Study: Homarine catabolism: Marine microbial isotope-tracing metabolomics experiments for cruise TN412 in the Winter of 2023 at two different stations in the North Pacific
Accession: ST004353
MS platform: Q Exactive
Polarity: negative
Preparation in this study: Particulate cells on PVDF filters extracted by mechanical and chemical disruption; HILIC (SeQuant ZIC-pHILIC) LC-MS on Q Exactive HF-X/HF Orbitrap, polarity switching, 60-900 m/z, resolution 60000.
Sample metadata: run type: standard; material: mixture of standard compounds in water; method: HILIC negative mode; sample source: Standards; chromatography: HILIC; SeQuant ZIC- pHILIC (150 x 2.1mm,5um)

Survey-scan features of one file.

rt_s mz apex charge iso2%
285 145.051 7.1e4 - -
285 121.051 6.7e4 - -
285 130.040 6.3e4 - -
285 131.035 4.5e4 - -
285 150.067 3.9e4 - -
286 141.000 9.1e4 - -
287 110.035 5.6e4 - -
287 95.024 3.4e4 - -
288 79.956 3.8e4 - -
290 148.051 3.5e4 - -
291 74.990 4.2e4 - -
294 152.011 9.5e4 - -
294 71.013 5.7e4 - -
295 148.112 5.4e4 - -
295 273.077 4.6e4 - -
295 123.992 2.9e4 - -
296 199.170 5.4e4 - -
296 219.175 3.0e4 - -
296 420.116 7.7e4 - -
296 95.975 4.9e4 - -
297 238.128 5.0e4 - -
297 306.070 3.7e4 - -
299 61.027 7.9e4 - -
301 214.080 1.7e5 - -
301 473.283 7.6e4 - -
301 206.046 4.9e4 - -
302 293.177 6.2e4 - -
302 283.629 4.9e4 - -
302 350.073 4.9e4 - -
302 211.278 3.9e4 - -
303 92.024 1.3e5 - -
304 135.043 1.1e5 - -
304 311.169 4.0e4 - -
305 328.064 4.4e4 - -
305 184.007 3.5e4 - -
305 146.024 3.5e4 - -
307 152.038 1.4e5 - -
307 533.187 1.2e5 - -
307 477.178 1.1e5 - -
307 71.013 5.9e4 - -
307 306.070 5.1e4 - -
307 215.009 3.9e4 - -
307 219.175 3.4e4 - -
307 129.055 3.3e4 - -
308 325.185 3.9e4 - -
308 170.996 8.7e4 - -
308 302.067 6.5e4 - -
309 288.072 1.1e5 - -
309 145.123 4.5e4 - -
309 152.035 2.3e4 - -
310 61.005 5.5e4 - -
310 88.039 2.3e4 - -
311 238.128 4.6e4 - -
312 86.024 2.7e4 - -
315 106.040 1.5e5 - -
315 61.004 6.3e4 - -
315 311.169 4.2e4 - -
315 398.076 3.3e4 - -
317 61.027 7.2e4 - -
317 74.990 3.8e4 - -
317 123.997 3.2e4 - -
318 320.084 1.6e5 - -
318 87.008 3.0e4 - -
321 208.921 1.5e5 - -
321 214.081 1.4e5 - -
321 109.995 1.2e5 - -
321 445.111 1.1e5 - -
321 61.018 7.7e4 - -
323 81.952 9.8e4 - -
323 219.000 7.3e4 - -
325 61.036 6.6e4 - -
327 151.039 4.0e4 - -
327 402.196 3.5e4 - -
328 298.040 4.5e4 - -
328 219.175 4.0e4 - -
330 114.935 6.7e4 - -
331 148.988 5.2e4 - -
333 339.904 6.2e4 - -
333 238.127 5.7e4 - -
333 146.965 3.4e4 - -
334 193.974 5.0e4 - -
335 148.112 4.0e4 - -
336 311.169 3.6e4 - -
336 78.918 2.7e4 - -
338 206.046 5.2e4 - -
338 239.113 3.0e4 - -
339 226.830 8.0e4 - -
339 215.010 3.5e4 - -
340 61.027 7.2e4 - -
341 74.993 1.4e5 - -
341 61.036 6.7e4 - -
342 61.017 9.5e4 - -
342 380.714 8.0e4 - -
342 186.078 4.7e4 - -
343 312.871 1.1e5 - -
343 87.008 4.3e4 - -
343 122.071 3.3e4 - -
343 151.039 3.3e4 - -
343 498.836 1.4e5 - -
343 138.066 3.3e4 - -
344 500.978 5.9e4 - -
344 71.013 4.3e4 - -
344 226.955 3.9e4 - -
345 134.072 3.5e4 - -
346 316.739 8.1e4 - -
346 318.737 3.9e4 - -
347 211.882 1.1e5 - -
347 61.027 5.7e4 - -
348 107.049 3.9e4 - -
349 199.170 5.6e4 - -
350 152.032 3.6e4 - -
350 140.965 2.8e4 - -
351 129.055 3.0e4 - -
352 227.202 3.3e4 - -
353 63.991 5.0e4 - -
353 273.077 4.3e4 - -
354 130.040 1.4e5 - -
354 147.067 1.3e5 - -
354 157.051 1.1e5 - -
354 131.035 1.1e5 - -
354 159.067 1.1e5 - -
354 144.056 8.1e4 - -
354 119.060 5.9e4 - -
354 177.078 4.9e4 - -
354 116.024 4.1e4 - -
354 107.037 3.9e4 - -
354 162.078 3.5e4 - -
354 134.046 1.7e5 - -
354 339.904 3.6e4 - -
354 184.007 3.2e4 - -
355 209.949 1.6e5 - -
355 146.024 5.3e4 - -
355 134.071 3.9e4 - -
356 82.029 1.6e5 - -
356 99.019 5.2e4 - -
357 93.017 3.2e4 - -
358 61.004 6.3e4 - -
358 123.962 2.6e4 - -
360 206.046 4.2e4 - -
360 311.169 3.0e4 - -
362 111.055 1.4e5 - -
362 163.062 1.2e5 - -
362 150.066 9.7e4 - -
362 186.078 9.6e4 - -
362 97.040 8.0e4 - -
362 96.056 7.4e4 - -
362 93.008 5.9e4 - -
363 250.996 7.6e4 - -
363 175.062 6.8e4 - -
363 172.957 5.3e4 - -
363 211.278 4.6e4 - -
364 61.036 7.7e4 - -
365 179.997 1.4e5 - -
365 239.140 6.7e4 - -
365 212.017 6.0e4 - -
365 167.053 2.7e4 - -
365 212.132 6.3e4 - -
365 125.035 4.3e4 - -
365 116.933 3.7e4 - -
365 80.916 3.0e4 - -
367 212.876 4.0e4 - -
368 184.007 3.8e4 - -
369 61.017 8.6e4 - -
369 117.018 3.5e4 - -
370 473.283 4.6e4 - -
370 227.202 3.0e4 - -
371 199.170 4.6e4 - -
372 227.992 4.5e4 - -
374 377.106 8.9e4 - -
374 94.037 2.8e4 - -
375 92.049 1.6e5 - -
375 167.017 6.8e4 - -
375 123.966 2.5e4 - -
375 133.032 3.0e4 - -
376 123.055 1.7e5 - -
376 66.008 1.6e5 - -
376 150.066 1.6e5 - -
376 163.062 1.5e5 - -
376 131.035 1.5e5 - -
376 147.067 1.4e5 - -
376 157.051 1.4e5 - -
376 122.035 1.4e5 - -
376 171.067 1.4e5 - -
376 159.067 1.2e5 - -
376 95.024 1.2e5 - -
376 175.062 1.1e5 - -
376 96.056 1.1e5 - -
376 90.009 8.7e4 - -
376 108.056 8.6e4 - -
376 98.024 8.0e4 - -
376 173.083 7.7e4 - -
376 149.046 7.0e4 - -
376 189.078 6.4e4 - -
376 116.024 5.3e4 - -
376 96.008 4.8e4 - -
376 162.078 3.9e4 - -
377 111.055 1.4e5 - -
377 86.024 1.2e5 - -
377 65.997 1.2e5 - -
377 355.026 1.1e5 - -
